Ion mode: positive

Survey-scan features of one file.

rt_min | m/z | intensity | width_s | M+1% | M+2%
0.33 | 367.963 | 1.8e4 | 1 | - | -
0.33 | 242.926 | 1.8e4 | 1 | - | -
0.33 | 503.081 | 1.7e4 | 1 | - | -
0.33 | 426.992 | 1.6e4 | 1 | - | -
0.33 | 646.930 | 1.2e4 | 2 | - | -
0.33 | 710.990 | 9.7e3 | 1 | - | -
0.33 | 559.039 | 6.8e3 | 1 | - | -
0.34 | 213.075 | 5.6e4 | 2 | - | -
0.34 | 197.101 | 2.1e4 | 2 | - | -
0.34 | 196.048 | 2.0e4 | 2 | - | -
0.34 | 179.090 | 1.5e4 | 2 | - | -
0.34 | 435.098 | 7.8e3 | 1 | - | -
0.34 | 196.877 | 2.3e4 | 1 | - | -
0.34 | 201.933 | 2.1e4 | 2 | - | -
0.34 | 192.999 | 2.0e4 | 1 | - | -
0.34 | 180.903 | 9.5e3 | 1 | - | -
0.35 | 157.107 | 1.7e4 | 2 | - | -
0.35 | 358.188 | 6.3e4 | 1 | - | -
0.35 | 206.056 | 6.0e4 | 1 | - | -
0.35 | 175.357 | 5.1e4 | 1 | - | -
0.35 | 280.092 | 4.2e4 | 1 | - | -
0.35 | 189.134 | 2.6e4 | 1 | - | -
0.35 | 432.225 | 2.0e4 | 1 | - | -
0.35 | 369.029 | 1.6e4 | 1 | - | -
0.35 | 185.959 | 1.1e4 | 2 | - | -
0.35 | 353.053 | 1.0e4 | 1 | - | -
0.35 | 169.985 | 9.4e3 | 2 | - | -
0.35 | 385.002 | 6.1e3 | 1 | - | -
0.36 | 367.143 | 2.2e4 | 1 | - | -
0.36 | 241.032 | 2.1e4 | 2 | - | -
0.36 | 137.071 | 2.1e4 | 2 | - | -
0.36 | 290.145 | 1.7e4 | 2 | - | -
0.36 | 124.999 | 1.3e4 | 2 | - | -
0.36 | 405.203 | 1.2e4 | 2 | 21 | -
0.36 | 304.161 | 1.1e4 | 2 | - | -
0.36 | 333.181 | 9.1e3 | 2 | - | -
0.36 | 329.088 | 7.9e3 | 2 | - | -
0.36 | 112.085 | 7.7e3 | 2 | - | -
0.36 | 467.971 | 6.8e3 | 1 | - | -
0.36 | 201.086 | 6.7e3 | 1 | - | -
0.36 | 283.020 | 4.0e4 | 2 | - | -
0.36 | 84.044 | 3.9e4 | 2 | - | -
0.36 | 298.995 | 2.7e4 | 2 | - | -
0.36 | 320.975 | 1.3e4 | 3 | - | -
0.36 | 113.070 | 8.7e3 | 2 | - | -
0.37 | 276.157 | 2.8e4 | 2 | - | -
0.37 | 381.964 | 9.4e3 | 2 | - | -
0.37 | 336.950 | 8.4e3 | 3 | - | -
0.37 | 430.232 | 8.2e3 | 3 | - | -
0.37 | 219.047 | 7.5e3 | 2 | - | -
0.37 | 283.985 | 7.5e3 | 5 | - | -
0.37 | 275.162 | 3.3e4 | 2 | - | -
0.37 | 730.246 | 2.7e4 | 2 | 20 | -
0.37 | 203.407 | 2.5e4 | 1 | - | -
0.37 | 746.218 | 2.1e4 | 2 | 25 | 14
0.37 | 114.065 | 1.5e4 | 2 | - | -
0.37 | 146.117 | 1.5e4 | 1 | - | -
0.37 | 310.115 | 8.0e3 | 2 | - | -
0.37 | 120.100 | 7.7e3 | 4 | - | -
0.37 | 345.106 | 6.1e3 | 3 | - | -
0.38 | 90.053 | 6.3e4 | 2 | - | -
0.38 | 287.246 | 3.4e4 | 1 | - | -
0.38 | 348.071 | 2.3e4 | 2 | - | -
0.38 | 332.096 | 2.2e4 | 2 | - | -
0.38 | 274.093 | 1.9e4 | 3 | - | -
0.38 | 568.190 | 7.8e3 | 2 | - | -
0.38 | 251.993 | 7.3e3 | 2 | - | -
0.38 | 192.122 | 6.8e3 | 3 | - | -
0.38 | 317.195 | 3.2e4 | 2 | - | -
0.38 | 228.978 | 2.4e4 | 3 | - | -
0.38 | 138.054 | 8.1e3 | 2 | - | -
0.38 | 260.053 | 8.0e3 | 3 | - | -
0.38 | 70.063 | 7.8e3 | 2 | - | -
0.38 | 326.957 | 6.3e3 | 2 | - | -
0.39 | 403.084 | 2.3e4 | 2 | 12 | -
0.39 | 244.082 | 1.8e4 | 2 | - | -
0.39 | 144.101 | 1.4e4 | 1 | - | -
0.39 | 374.219 | 1.1e4 | 2 | - | -
0.39 | 293.115 | 9.1e3 | 3 | - | -
0.39 | 689.221 | 8.5e3 | 2 | - | -
0.39 | 705.190 | 7.8e3 | 2 | - | -
0.39 | 546.301 | 6.1e3 | 1 | - | -
0.40 | 282.122 | 3.7e4 | 2 | - | -
0.40 | 517.265 | 3.7e4 | 1 | 23 | -
0.40 | 160.133 | 3.5e4 | 2 | - | -
0.40 | 371.059 | 3.5e4 | 1 | 13 | -
0.40 | 547.291 | 3.3e4 | 1 | 24 | -
0.40 | 188.092 | 2.4e4 | 2 | - | -
0.40 | 360.227 | 2.2e4 | 2 | - | -
0.40 | 341.050 | 1.9e4 | 2 | - | -
0.40 | 170.074 | 1.5e4 | 2 | - | -
0.40 | 112.049 | 1.5e4 | 2 | - | -
0.40 | 219.135 | 1.4e4 | 1 | - | -
0.40 | 431.046 | 1.4e4 | 2 | - | -
0.40 | 303.168 | 1.3e4 | 2 | - | -
0.40 | 150.077 | 1.3e4 | 2 | - | -
0.40 | 603.305 | 1.1e4 | 1 | - | -
0.40 | 373.074 | 1.1e4 | 1 | - | -
0.40 | 186.111 | 1.1e4 | 2 | - | -
0.40 | 346.043 | 1.0e4 | 2 | - | -
0.40 | 325.053 | 1.0e4 | 2 | - | -
0.40 | 461.273 | 1.0e4 | 1 | - | -
0.40 | 194.047 | 9.8e3 | 2 | - | -
0.40 | 173.092 | 9.7e3 | 2 | - | -
0.40 | 125.071 | 9.0e3 | 1 | - | -
0.40 | 172.097 | 8.8e3 | 2 | - | -
0.40 | 263.088 | 8.8e3 | 3 | - | -
0.40 | 324.058 | 8.6e3 | 2 | - | -
0.40 | 187.108 | 7.9e3 | 2 | - | -
0.40 | 302.152 | 7.3e3 | 2 | 34 | -
0.40 | 245.077 | 6.8e3 | 2 | - | -
0.40 | 431.241 | 6.5e3 | 2 | - | -
0.40 | 217.119 | 6.3e3 | 2 | - | -
0.40 | 136.061 | 6.1e3 | 1 | - | -
0.40 | 327.068 | 2.2e4 | 2 | 12 | -
0.40 | 189.124 | 1.7e4 | 2 | - | -
0.40 | 375.223 | 9.3e3 | 3 | - | -
0.40 | 267.059 | 8.5e3 | 3 | - | -
0.41 | 136.930 | 2.4e4 | 9 | - | -
0.41 | 205.101 | 2.2e4 | 2 | - | -
0.41 | 146.026 | 1.0e4 | 2 | - | -
0.41 | 193.930 | 8.6e3 | 9 | - | -
0.41 | 275.933 | 6.9e3 | 6 | - | -
0.41 | 247.141 | 4.4e4 | 2 | - | -
0.42 | 254.011 | 8.7e3 | 3 | - | -
0.42 | 104.211 | 8.6e3 | 5 | - | -
0.42 | 175.255 | 1.5e4 | 3 | - | -
0.42 | 161.979 | 8.2e3 | 9 | - | -
0.42 | 279.096 | 6.7e3 | 6 | - | -
0.43 | 147.111 | 1.2e4 | 8 | - | -
0.43 | 130.086 | 3.8e4 | 6 | 7 | -
0.44 | 265.023 | 8.1e3 | 6 | - | -
0.47 | 169.035 | 2.0e4 | 4 | 13 | -
0.47 | 270.952 | 1.9e4 | 6 | - | -
0.47 | 306.998 | 1.3e4 | 3 | - | -
0.47 | 172.975 | 9.2e3 | 6 | - | -
0.47 | 232.013 | 7.1e3 | 4 | - | -
0.48 | 218.983 | 1.4e4 | 7 | - | -
0.49 | 195.968 | 1.8e4 | 9 | - | -
0.50 | 128.950 | 1.4e4 | 8 | - | -
0.51 | 204.148 | 7.0e3 | 5 | - | -
0.51 | 110.008 | 1.6e4 | 5 | 15 | 21
0.51 | 236.070 | 1.1e4 | 7 | - | -
0.52 | 279.096 | 6.1e4 | 2 | - | -
0.52 | 97.991 | 3.4e4 | 1 | - | -
0.52 | 316.055 | 3.3e4 | 2 | - | -
0.52 | 88.952 | 2.5e4 | 1 | - | -
0.52 | 77.039 | 1.8e4 | 2 | - | -
0.52 | 140.999 | 1.5e4 | 6 | - | -
0.53 | 202.038 | 2.7e4 | 2 | - | -
0.53 | 277.103 | 1.0e4 | 3 | - | -
0.53 | 160.133 | 6.5e3 | 3 | - | -
0.53 | 254.007 | 8.1e3 | 2 | - | -
0.53 | 273.112 | 6.5e3 | 2 | - | -
0.54 | 263.008 | 6.4e4 | 2 | - | -
0.54 | 267.059 | 5.2e4 | 2 | - | -
0.54 | 196.988 | 4.8e4 | 2 | - | -
0.54 | 189.125 | 3.5e4 | 2 | 9 | -
0.54 | 210.020 | 1.8e4 | 2 | - | -
0.54 | 390.987 | 1.4e4 | 1 | 11 | -
0.54 | 211.107 | 1.1e4 | 2 | - | -
0.54 | 222.040 | 1.0e4 | 2 | - | -
0.54 | 181.009 | 1.0e4 | 2 | - | -
0.54 | 329.031 | 7.4e3 | 2 | - | -
0.54 | 126.093 | 6.5e3 | 2 | - | -
0.54 | 205.100 | 3.1e4 | 2 | - | -
0.54 | 327.067 | 2.6e4 | 2 | 11 | -
0.54 | 192.009 | 2.4e4 | 2 | - | -
0.54 | 371.112 | 1.9e4 | 1 | 15 | -
0.54 | 431.041 | 1.6e4 | 2 | - | -
0.54 | 139.052 | 1.4e4 | 2 | - | -
0.54 | 331.043 | 1.3e4 | 1 | - | -
0.54 | 283.037 | 1.1e4 | 2 | - | -
0.54 | 517.261 | 1.0e4 | 2 | - | -
0.54 | 209.056 | 9.3e3 | 2 | - | -
0.54 | 146.027 | 8.6e3 | 3 | - | -
0.54 | 368.993 | 8.6e3 | 2 | - | -
0.54 | 186.112 | 8.2e3 | 2 | 17 | -
0.54 | 96.009 | 8.1e3 | 2 | - | -
0.54 | 474.030 | 8.0e3 | 1 | - | -
0.55 | 112.051 | 3.2e4 | 2 | - | -
0.55 | 324.058 | 2.4e4 | 2 | - | -
0.55 | 259.134 | 1.3e4 | 2 | - | -
0.55 | 346.042 | 9.4e3 | 2 | - | -
0.55 | 337.021 | 7.0e3 | 1 | - | -
0.55 | 446.990 | 6.6e3 | 2 | - | -
0.55 | 226.961 | 2.4e4 | 3 | - | -
0.55 | 262.130 | 2.0e4 | 2 | 14 | -
0.55 | 236.073 | 1.2e4 | 6 | - | -
0.55 | 530.033 | 7.3e3 | 2 | - | -
0.56 | 297.015 | 4.1e4 | 2 | - | -
0.56 | 375.011 | 4.0e4 | 2 | 12 | -
0.56 | 252.988 | 3.2e4 | 3 | - | -
0.56 | 237.027 | 3.0e4 | 2 | - | -
0.56 | 201.007 | 2.9e4 | 2 | - | -
0.56 | 152.004 | 2.9e4 | 2 | 5 | -
0.56 | 110.012 | 2.8e4 | 2 | - | -
0.56 | 113.964 | 2.7e4 | 33 | 7 | -
0.56 | 110.976 | 2.1e4 | 3 | - | -
0.56 | 188.023 | 2.0e4 | 3 | - | -
0.56 | 136.026 | 1.6e4 | 2 | - | -
0.56 | 309.049 | 1.6e4 | 2 | - | -
0.56 | 315.024 | 1.4e4 | 2 | - | -
0.56 | 304.959 | 1.2e4 | 2 | - | -
0.56 | 119.019 | 1.1e4 | 1 | - | -
0.56 | 393.017 | 1.1e4 | 2 | - | -
0.56 | 266.020 | 8.3e3 | 2 | - | -
0.56 | 387.046 | 8.2e3 | 2 | - | -
0.56 | 373.071 | 8.0e3 | 3 | - | -
0.56 | 154.036 | 7.0e3 | 3 | - | -
0.56 | 270.999 | 6.4e3 | 3 | - | -
0.56 | 322.968 | 6.3e3 | 1 | - | -
0.56 | 232.119 | 9.4e3 | 2 | - | -
0.56 | 424.992 | 6.9e3 | 3 | - | -
0.57 | 346.997 | 1.2e4 | 3 | - | -
0.58 | 337.056 | 2.8e4 | 2 | 11 | 9
0.58 | 87.027 | 1.0e4 | 2 | - | -
0.59 | 234.012 | 1.7e4 | 2 | 12 | -
0.59 | 324.043 | 3.9e4 | 2 | 12 | 5
0.60 | 265.023 | 1.8e4 | 5 | - | -
0.60 | 120.020 | 8.4e3 | 3 | - | -
0.60 | 137.320 | 6.5e4 | 3 | - | -
0.60 | 110.036 | 3.0e4 | 2 | - | -
0.60 | 272.970 | 2.3e4 | 3 | - | -
0.60 | 357.038 | 2.1e4 | 2 | 19 | -
0.60 | 193.003 | 2.1e4 | 3 | - | -
0.60 | 205.021 | 1.9e4 | 3 | 24 | 15
0.60 | 409.002 | 1.6e4 | 2 | 15 | -
0.60 | 374.027 | 1.5e4 | 2 | - | -
0.60 | 311.032 | 1.2e4 | 2 | 18 | -
0.60 | 295.063 | 1.0e4 | 3 | - | -
0.60 | 160.030 | 8.7e3 | 3 | - | -
0.60 | 156.022 | 8.1e3 | 1 | - | -
0.60 | 236.970 | 7.5e3 | 2 | - | -
0.61 | 237.989 | 1.7e4 | 3 | - | -
0.61 | 117.520 | 8.4e3 | 3 | - | -
0.61 | 108.513 | 6.9e3 | 3 | - | -
0.61 | 239.009 | 6.4e3 | 3 | - | -
0.63 | 166.073 | 2.0e4 | 2 | - | -
0.63 | 128.951 | 1.9e4 | 25 | - | -
0.63 | 258.946 | 6.4e3 | 4 | 13 | -
0.64 | 214.918 | 8.5e3 | 3 | - | -
0.64 | 134.118 | 8.3e3 | 10 | - | -
0.64 | 229.155 | 6.8e3 | 3 | - | -
0.64 | 110.009 | 2.1e4 | 2 | 15 | -
0.64 | 293.120 | 7.0e3 | 2 | 29 | -
0.68 | 227.035 | 8.3e3 | 3 | - | -
0.68 | 327.044 | 7.8e3 | 3 | - | -
0.68 | 252.965 | 7.1e3 | 4 | - | -
0.68 | 343.021 | 6.0e4 | 3 | 11 | -
0.68 | 153.330 | 3.2e4 | 3 | - | -
0.68 | 361.033 | 1.8e4 | 3 | - | -
0.68 | 181.022 | 1.7e4 | 3 | - | -
0.68 | 449.072 | 1.6e4 | 2 | 23 | -
0.68 | 221.017 | 1.2e4 | 2 | - | -
0.68 | 418.000 | 1.1e4 | 3 | - | -
0.68 | 278.020 | 1.1e4 | 5 | - | -
0.68 | 167.998 | 9.7e3 | 3 | - | -
0.68 | 125.517 | 9.1e3 | 4 | - | -
0.68 | 455.948 | 8.9e3 | 3 | 16 | -
0.68 | 135.030 | 8.3e3 | 4 | - | -
0.68 | 209.023 | 7.5e3 | 4 | - | -
0.68 | 257.059 | 6.9e3 | 3 | - | -
0.68 | 336.005 | 6.7e3 | 3 | - | -
0.68 | 350.058 | 6.5e3 | 3 | 29 | 23
0.68 | 495.049 | 6.5e3 | 2 | - | -
0.68 | 262.044 | 6.4e3 | 4 | 21 | -
0.68 | 293.019 | 6.3e3 | 3 | - | -
0.69 | 320.030 | 5.7e4 | 3 | - | -
0.69 | 172.015 | 3.0e4 | 3 | 13 | -
0.69 | 510.010 | 2.5e4 | 2 | 16 | -
0.69 | 366.035 | 2.2e4 | 3 | 18 | -
0.69 | 232.013 | 2.1e4 | 4 | - | -
0.69 | 288.962 | 2.0e4 | 5 | - | -
0.69 | 472.062 | 1.7e4 | 2 | - | -
0.69 | 250.025 | 1.6e4 | 3 | - | -
0.69 | 269.529 | 1.5e4 | 3 | 38 | -
0.69 | 338.041 | 1.5e4 | 3 | - | -
0.69 | 297.039 | 1.4e4 | 3 | - | -
0.69 | 255.006 | 1.2e4 | 4 | - | -
0.69 | 349.072 | 1.2e4 | 4 | - | -
0.69 | 273.041 | 1.2e4 | 4 | - | -
0.69 | 487.019 | 1.1e4 | 3 | - | -
0.69 | 389.028 | 9.5e3 | 3 | 21 | -
0.69 | 358.995 | 9.4e3 | 3 | - | -
0.69 | 84.045 | 9.2e3 | 4 | - | -
0.69 | 494.036 | 8.3e3 | 3 | - | -
0.69 | 533.000 | 7.0e3 | 3 | - | -
0.69 | 336.001 | 6.7e3 | 3 | - | -
0.69 | 116.512 | 6.5e3 | 4 | - | -
0.69 | 198.024 | 6.2e3 | 4 | - | -
0.70 | 229.976 | 7.5e3 | 4 | - | -
0.70 | 296.031 | 6.6e3 | 5 | - | -
0.70 | 241.156 | 6.3e3 | 5 | - | -
0.73 | 248.149 | 2.4e4 | 4 | - | -
0.76 | 202.180 | 6.5e4 | 3 | - | -
0.76 | 174.992 | 8.1e3 | 5 | - | -
0.77 | 142.976 | 9.3e3 | 8 | - | -
0.77 | 128.020 | 1.8e4 | 14 | - | -
0.77 | 160.987 | 8.4e3 | 8 | - | -
0.78 | 159.970 | 8.8e3 | 14 | - | -
0.81 | 318.165 | 9.4e3 | 4 | 16 | -
0.81 | 347.039 | 9.2e3 | 5 | - | -
0.81 | 188.038 | 8.2e3 | 5 | - | -
0.82 | 162.530 | 1.7e4 | 5 | 13 | -
0.82 | 313.051 | 1.7e4 | 5 | 22 | 16
0.82 | 192.009 | 1.0e4 | 5 | - | -
0.82 | 113.036 | 4.1e4 | 4 | - | -
0.82 | 171.536 | 2.7e4 | 5 | 12 | -
0.82 | 264.051 | 1.2e4 | 4 | 24 | -
0.82 | 346.019 | 1.1e4 | 5 | - | -
0.82 | 380.996 | 9.6e3 | 5 | - | -
0.82 | 196.987 | 8.0e3 | 6 | 13 | -
0.82 | 210.020 | 7.8e3 | 5 | 10 | -
0.83 | 203.008 | 1.4e4 | 3 | - | -
0.83 | 405.058 | 6.6e3 | 4 | 33 | -
0.83 | 364.064 | 9.4e3 | 9 | - | -
0.84 | 152.058 | 6.0e4 | 9 | - | -
0.84 | 269.160 | 7.5e3 | 3 | 24 | -
0.85 | 464.096 | 4.2e4 | 3 | 17 | 3
0.85 | 527.092 | 7.2e3 | 3 | 23 | -
0.85 | 226.046 | 6.8e3 | 4 | - | -
0.85 | 510.102 | 6.6e3 | 3 | - | -
0.85 | 279.092 | 6.6e3 | 4 | - | -
0.85 | 708.165 | 6.5e3 | 3 | 34 | -
0.86 | 121.066 | 2.8e4 | 3 | 7 | -
0.86 | 683.113 | 1.1e4 | 3 | 28 | -
0.86 | 109.065 | 9.8e3 | 3 | - | -
0.86 | 645.167 | 9.6e3 | 2 | - | -
0.86 | 562.066 | 9.3e3 | 3 | - | -
0.86 | 448.118 | 7.7e3 | 3 | 34 | 22
0.86 | 77.039 | 7.0e3 | 4 | - | -
0.86 | 401.103 | 5.2e4 | 3 | 16 | 3
0.86 | 204.064 | 4.5e4 | 4 | 8 | -
0.86 | 118.066 | 3.3e4 | 3 | - | -
0.86 | 283.024 | 1.8e4 | 4 | - | -
0.86 | 317.997 | 1.6e4 | 4 | - | -
0.86 | 103.055 | 1.0e4 | 3 | - | -
0.86 | 220.026 | 9.0e3 | 4 | - | -
0.86 | 117.058 | 8.9e3 | 3 | - | -
0.86 | 620.121 | 7.6e3 | 3 | 36 | -
0.86 | 582.171 | 7.5e3 | 3 | - | -
0.87 | 283.027 | 1.6e4 | 2 | - | -
0.87 | 250.057 | 1.0e4 | 3 | - | -
0.87 | 499.069 | 9.0e3 | 2 | 20 | -
0.87 | 349.986 | 6.9e3 | 4 | - | -
0.88 | 248.152 | 6.5e3 | 3 | - | -
0.89 | 248.149 | 6.6e3 | 7 | - | -
0.90 | 351.124 | 1.3e4 | 2 | 17 | -
0.91 | 432.235 | 1.7e4 | 2 | - | -
0.92 | 132.102 | 6.5e4 | 3 | 7 | -
0.92 | 86.098 | 6.2e4 | 3 | 6 | -
0.92 | 301.143 | 1.8e4 | 2 | - | -
0.92 | 347.149 | 1.3e4 | 3 | 25 | -
0.92 | 319.153 | 1.2e4 | 3 | 13 | -
0.92 | 399.111 | 9.9e3 | 2 | - | -
0.92 | 322.076 | 9.0e3 | 5 | - | -
0.92 | 344.058 | 8.1e3 | 5 | - | -
0.92 | 470.182 | 7.1e3 | 3 | 22 | -
0.92 | 360.024 | 6.6e3 | 6 | - | -
0.92 | 200.077 | 8.0e3 | 3 | 20 | -
0.92 | 233.043 | 6.7e3 | 2 | - | -
0.95 | 236.070 | 1.6e4 | 10 | - | -
0.95 | 279.092 | 8.6e3 | 5 | - | -
0.96 | 236.073 | 1.7e4 | 10 | - | -
0.96 | 233.115 | 1.2e4 | 1 | - | -
0.96 | 160.987 | 9.2e3 | 3 | - | -
0.97 | 176.037 | 9.7e3 | 4 | - | -
0.99 | 200.077 | 1.4e4 | 4 | - | -
0.99 | 348.157 | 9.4e3 | 4 | - | -
0.99 | 300.007 | 8.3e3 | 5 | - | -
0.99 | 347.149 | 5.6e4 | 4 | - | -
0.99 | 470.185 | 4.8e4 | 3 | 15 | -
0.99 | 319.155 | 4.8e4 | 3 | - | -
0.99 | 399.113 | 3.6e4 | 3 | 11 | -
0.99 | 454.217 | 1.8e4 | 3 | 25 | 6
0.99 | 364.139 | 1.7e4 | 4 | 15 | -
0.99 | 416.258 | 1.4e4 | 4 | 32 | 23
0.99 | 462.198 | 1.2e4 | 3 | 52 | -
0.99 | 331.170 | 1.1e4 | 3 | 26 | 18
0.99 | 385.664 | 1.0e4 | 3 | - | -
0.99 | 268.020 | 9.1e3 | 4 | - | -
0.99 | 516.188 | 8.7e3 | 4 | - | -
0.99 | 301.648 | 8.1e3 | 3 | - | -
0.99 | 360.181 | 7.6e3 | 4 | 20 | -
0.99 | 421.092 | 7.3e3 | 4 | 12 | -
0.99 | 323.125 | 6.8e3 | 4 | - | -
0.99 | 470.687 | 6.6e3 | 3 | - | -
1.00 | 234.065 | 1.5e4 | 3 | - | -
1.00 | 488.194 | 1.1e4 | 3 | 21 | -
1.00 | 317.115 | 1.0e4 | 3 | - | -
1.00 | 623.258 | 9.3e3 | 3 | 30 | 17
1.00 | 302.153 | 9.2e3 | 8 | - | -
1.00 | 301.644 | 7.8e3 | 2 | - | -
1.00 | 385.097 | 7.2e3 | 5 | - | -
1.00 | 342.168 | 6.7e3 | 3 | 16 | -
1.01 | 275.090 | 7.5e3 | 6 | - | -
1.02 | 279.097 | 6.5e4 | 2 | - | -
1.02 | 316.055 | 3.7e4 | 1 | - | -
1.02 | 241.981 | 3.3e4 | 2 | - | -
